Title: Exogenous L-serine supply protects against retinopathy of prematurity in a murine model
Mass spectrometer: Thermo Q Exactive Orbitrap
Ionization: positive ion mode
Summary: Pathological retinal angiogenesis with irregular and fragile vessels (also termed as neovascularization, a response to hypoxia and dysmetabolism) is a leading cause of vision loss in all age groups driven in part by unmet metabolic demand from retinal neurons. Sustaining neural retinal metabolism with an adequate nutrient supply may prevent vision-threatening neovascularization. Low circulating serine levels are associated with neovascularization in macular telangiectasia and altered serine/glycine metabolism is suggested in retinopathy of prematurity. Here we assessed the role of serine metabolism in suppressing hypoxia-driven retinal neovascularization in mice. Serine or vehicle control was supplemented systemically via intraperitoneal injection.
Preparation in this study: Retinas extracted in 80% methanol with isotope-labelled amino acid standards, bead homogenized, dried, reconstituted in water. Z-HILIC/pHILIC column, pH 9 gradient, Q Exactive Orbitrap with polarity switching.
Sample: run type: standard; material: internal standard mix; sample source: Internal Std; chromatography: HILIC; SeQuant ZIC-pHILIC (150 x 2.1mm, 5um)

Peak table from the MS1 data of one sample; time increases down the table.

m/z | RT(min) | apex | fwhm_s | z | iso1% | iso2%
85.0401 | 23.88 | 6.6e3 | 84 | - | - | -
105.9536 | 23.91 | 3.4e4 | 57 | - | - | -
121.0145 | 23.91 | 6.1e3 | 22 | - | - | -
284.8696 | 23.93 | 9.5e3 | 61 | - | - | -
169.1331 | 23.95 | 7.2e3 | 83 | - | - | -
152.0815 | 23.95 | 7.1e3 | 91 | - | - | -
247.0214 | 23.98 | 8.8e3 | 64 | - | - | -
91.0870 | 23.98 | 6.6e3 | 12 | - | - | -
322.8466 | 24.02 | 6.6e3 | 171 | - | - | -
252.9111 | 24.02 | 6.1e3 | 10 | - | - | -
225.1955 | 24.05 | 7.4e3 | 105 | - | - | -
138.0911 | 24.05 | 6.1e3 | 33 | - | - | -
173.1281 | 24.09 | 1.4e4 | 66 | - | - | -
184.0600 | 24.09 | 7.8e3 | 190 | - | - | -
184.1233 | 24.09 | 6.1e3 | 19 | - | - | -
293.0625 | 24.14 | 1.0e4 | 138 | - | - | -
83.0860 | 24.14 | 7.1e3 | 55 | - | - | -
225.0414 | 24.16 | 7.1e3 | 39 | - | - | -
144.1017 | 24.21 | 2.5e4 | 33 | - | - | -
163.0749 | 24.21 | 6.9e3 | 114 | - | - | -
251.0315 | 24.21 | 6.8e3 | 120 | - | - | -
114.0550 | 24.23 | 8.2e3 | 362 | - | - | -
299.0190 | 24.23 | 6.9e3 | 83 | - | - | -
293.1155 | 24.23 | 6.9e3 | 41 | - | - | -
187.1436 | 24.25 | 8.3e3 | 142 | - | - | -
240.9176 | 24.30 | 1.7e4 | 289 | - | - | -
114.1108 | 24.32 | 1.1e4 | 431 | - | - | -
91.0870 | 24.32 | 7.4e3 | 21 | - | - | -
150.0263 | 24.32 | 6.3e3 | 26 | - | - | -
95.0608 | 24.32 | 6.1e3 | 59 | - | - | -
213.0759 | 24.34 | 8.8e3 | 15 | - | - | -
229.1428 | 24.34 | 7.1e3 | 143 | - | - | -
100.0247 | 24.34 | 6.2e3 | 21 | - | - | -
223.0270 | 24.37 | 1.2e4 | 14 | - | - | -
112.9799 | 24.41 | 2.2e4 | 15 | - | - | -
166.0859 | 24.41 | 7.9e3 | 135 | - | - | -
142.0861 | 24.44 | 8.1e3 | 167 | - | - | -
72.0450 | 24.51 | 7.0e3 | 66 | - | - | -
399.3459 | 24.51 | 6.1e3 | 53 | - | - | -
123.0804 | 24.53 | 6.4e3 | 34 | - | - | -
